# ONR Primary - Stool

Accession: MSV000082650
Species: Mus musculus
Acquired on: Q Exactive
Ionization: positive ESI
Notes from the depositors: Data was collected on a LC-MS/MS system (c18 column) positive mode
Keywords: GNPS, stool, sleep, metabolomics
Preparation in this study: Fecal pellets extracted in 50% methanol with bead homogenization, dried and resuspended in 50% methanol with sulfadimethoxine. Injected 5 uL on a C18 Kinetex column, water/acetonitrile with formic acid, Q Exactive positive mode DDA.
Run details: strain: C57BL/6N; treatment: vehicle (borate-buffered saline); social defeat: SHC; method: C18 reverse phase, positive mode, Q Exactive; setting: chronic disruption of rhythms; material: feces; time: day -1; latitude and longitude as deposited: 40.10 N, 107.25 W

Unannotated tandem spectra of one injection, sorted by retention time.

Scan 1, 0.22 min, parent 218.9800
(84.9598,0.02)
(134.9989,0.03)
(153.0098,0.01)
(162.9939,0.04)
(172.9781,0.03)
(182.9626,0.01)
(190.9887,0.21)
(191.9898,0.02)
(200.9730,0.15)
(201.9742,0.01)
(218.9838,1.00)

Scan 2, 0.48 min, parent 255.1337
(70.0654,0.17)
(83.0606,0.06)
(84.0809,0.37)
(87.0442,0.11)
(98.0603,0.06)
(114.0548,0.05)
(126.0549,0.12)
(130.0865,0.07)
(158.0924,0.05)
(169.0976,0.13)
(192.1015,0.06)
(210.1117,0.06)
(238.0703,0.06)
(255.1357,1.00)

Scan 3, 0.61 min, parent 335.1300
(84.0808,0.25)
(192.0770,1.00)
(220.0722,0.46)
(240.1298,0.06)
(335.1303,0.15)

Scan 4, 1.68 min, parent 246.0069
(53.9870,0.06)
(86.0965,0.59)
(87.0998,0.07)
(133.1406,0.07)
(192.0343,0.09)
(206.0123,0.11)
(210.0436,0.27)
(220.0290,0.58)
(224.0226,0.08)
(236.0231,0.43)
(238.0384,1.00)
(238.8901,0.08)

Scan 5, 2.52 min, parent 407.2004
(62.0935,0.06)
(70.0654,0.10)
(84.0808,0.10)
(100.0215,0.09)
(124.9399,0.07)
(207.2488,0.07)
(243.0797,0.16)
(332.8164,0.08)
(407.1980,1.00)

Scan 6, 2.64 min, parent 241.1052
(59.9970,0.09)
(73.0993,0.09)
(179.1884,0.10)
(241.1048,1.00)

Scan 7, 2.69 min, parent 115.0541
(56.9652,0.05)
(70.0654,1.00)
(72.0809,0.03)
(72.9374,0.58)
(73.9378,0.29)
(74.9378,0.20)
(90.9479,0.21)
(91.9482,0.03)
(92.9480,0.07)
(115.0545,0.52)

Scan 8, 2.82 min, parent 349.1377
(77.8831,0.06)
(84.0813,0.07)
(102.1148,0.06)
(204.0339,0.08)
(210.0753,0.08)
(289.1158,0.27)
(349.1373,1.00)

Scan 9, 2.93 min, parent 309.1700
(87.0443,0.02)
(90.0349,0.02)
(177.0550,0.02)
(196.0711,0.03)
(223.1445,0.11)
(276.7831,0.03)
(303.2128,0.02)
(309.1689,1.00)

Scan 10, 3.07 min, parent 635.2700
(61.9895,0.06)
(140.0710,0.46)
(140.0801,0.07)
(148.0759,0.34)
(196.9842,0.07)
(287.1386,0.25)
(305.1488,1.00)
(478.5550,0.07)
(487.5381,0.06)
(503.7076,0.06)

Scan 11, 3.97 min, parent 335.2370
(59.0826,0.06)
(109.1010,0.06)
(111.0806,0.06)
(157.1012,0.08)
(159.1168,0.08)
(164.0708,0.06)
(200.0649,0.07)
(209.1321,0.15)
(227.1435,0.07)
(317.2262,0.33)
(335.2394,1.00)

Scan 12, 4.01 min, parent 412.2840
(58.0656,0.21)
(76.0394,0.43)
(76.0761,0.37)
(119.0854,0.11)
(158.0814,0.29)
(159.1167,0.22)
(199.1486,0.20)
(209.1328,0.33)
(213.1638,0.24)
(227.1433,0.28)
(227.1800,0.12)
(319.2421,0.47)
(337.2525,0.70)
(412.2810,1.00)

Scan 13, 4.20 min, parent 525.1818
(316.0904,0.03)
(409.2048,0.15)
(427.2157,0.83)
(428.2263,0.04)
(445.2261,1.00)
(446.2296,0.05)
(463.2364,0.04)
(525.1810,0.15)

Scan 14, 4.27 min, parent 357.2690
(81.0700,0.12)
(93.0700,0.09)
(95.0855,0.10)
(105.0699,0.11)
(107.0855,0.12)
(119.0856,0.09)
(133.1011,0.08)
(145.1013,0.10)
(146.1046,0.10)
(159.1173,0.08)
(160.1202,0.10)
(214.1672,0.13)
(242.1984,0.08)
(357.2699,1.00)

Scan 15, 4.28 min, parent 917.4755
(91.9099,0.07)
(120.9556,0.06)
(165.0566,0.06)
(355.2651,0.06)
(356.2664,0.10)
(357.2707,0.10)
(373.2724,0.07)
(374.2783,0.08)
(393.2100,0.20)
(411.2205,0.50)
(429.2311,0.50)
(447.2419,0.41)
(527.1989,1.00)
(791.0016,0.06)

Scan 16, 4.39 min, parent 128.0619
(55.9349,0.16)
(82.0654,0.04)
(88.9683,0.04)
(128.0621,1.00)

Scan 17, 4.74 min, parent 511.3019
(53.9720,0.04)
(91.9108,0.19)
(166.0866,0.05)
(211.7613,0.05)
(213.9756,0.05)
(511.3027,1.00)

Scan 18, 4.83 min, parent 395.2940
(81.0697,0.11)
(95.0858,0.09)
(107.0856,0.13)
(109.1011,0.25)
(135.1168,0.10)
(145.1010,0.40)
(157.1018,0.10)
(159.1172,0.30)
(171.1172,0.12)
(209.1335,0.11)
(211.1491,0.10)
(269.1907,0.12)
(377.2835,0.25)
(395.2921,1.00)

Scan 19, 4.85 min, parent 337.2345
(53.9379,0.02)
(91.9129,0.02)
(94.9456,0.02)
(209.1323,0.11)
(227.1423,0.05)
(233.8794,0.03)
(319.2218,0.28)
(337.2328,1.00)

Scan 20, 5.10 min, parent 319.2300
(68.9110,0.35)
(81.0700,0.72)
(95.0854,1.00)
(102.0854,0.33)
(105.0696,0.47)
(108.9949,0.39)
(109.1012,0.47)
(178.1868,0.42)
(195.1147,0.60)
(209.1320,0.57)
(223.1483,0.86)
(237.1644,0.44)
(273.2234,0.52)
(296.1739,0.72)

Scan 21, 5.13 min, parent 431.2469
(57.9189,0.12)
(61.0648,0.13)
(70.9397,0.13)
(121.1015,0.16)
(412.3282,0.21)
(413.2327,0.19)
(431.2468,1.00)

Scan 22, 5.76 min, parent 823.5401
(82.9019,0.04)
(88.0690,0.04)
(108.8915,0.04)
(122.9168,0.04)
(205.8373,0.04)
(280.6964,0.04)
(321.0664,0.04)
(336.2885,0.04)
(395.2278,0.05)
(413.2354,0.48)
(431.2471,0.73)
(449.2578,1.00)
(467.2673,0.15)
(621.6329,0.05)

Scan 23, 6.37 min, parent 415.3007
(112.0126,0.02)
(115.0367,0.38)
(145.0608,0.13)
(207.7723,0.02)
(331.1894,0.03)
(415.3028,1.00)

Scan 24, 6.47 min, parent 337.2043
(125.0136,0.01)
(319.1935,0.20)
(320.1989,0.02)
(335.1882,0.02)
(337.2047,1.00)

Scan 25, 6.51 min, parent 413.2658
(188.1719,0.07)
(232.2625,0.08)
(238.1543,0.07)
(263.1309,0.09)
(281.1416,0.31)
(378.7018,0.09)
(388.2886,0.08)
(413.2664,1.00)

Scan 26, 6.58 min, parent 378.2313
(243.0905,0.23)
(261.1004,0.05)
(319.1933,0.29)
(337.1680,0.04)
(337.2049,1.00)
(338.2098,0.05)
(355.2158,0.46)

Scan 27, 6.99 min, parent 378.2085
(72.9375,0.03)
(333.1524,0.04)
(335.1661,0.36)
(337.1828,1.00)
(338.1846,0.06)
(355.1934,0.43)
(356.1949,0.04)

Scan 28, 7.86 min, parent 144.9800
(62.9295,0.18)
(103.9555,0.12)
(121.9662,1.00)

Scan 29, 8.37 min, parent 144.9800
(62.9295,0.19)
(103.9556,0.14)
(121.9662,1.00)
(144.9821,0.03)

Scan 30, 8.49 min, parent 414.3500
(150.0675,0.28)
(151.0753,1.00)
(152.0804,0.04)
(164.0841,0.03)
(177.0904,0.03)
(191.1064,0.29)
(414.3490,0.63)

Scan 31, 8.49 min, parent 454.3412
(172.0494,0.19)
(187.9004,0.02)
(213.0878,0.02)
(305.2813,0.08)
(454.3413,1.00)

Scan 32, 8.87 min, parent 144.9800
(62.9294,0.19)
(103.9555,0.15)
(121.9661,1.00)

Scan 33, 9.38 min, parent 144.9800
(62.9294,0.17)
(103.9556,0.12)
(121.9661,1.00)
(144.9826,0.04)

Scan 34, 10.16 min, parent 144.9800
(62.9294,0.28)
(74.0064,0.06)
(103.9549,0.26)
(121.9662,1.00)

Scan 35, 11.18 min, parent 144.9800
(62.9295,0.20)
(103.9554,0.21)
(121.9661,1.00)

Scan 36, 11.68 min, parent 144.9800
(62.9294,0.13)
(103.9557,0.10)
(121.9662,1.00)

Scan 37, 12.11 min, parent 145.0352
(62.9295,0.10)
(84.9598,0.10)
(97.0076,0.09)
(103.9556,0.09)
(121.9662,0.58)
(122.0192,1.00)
(140.0300,0.05)
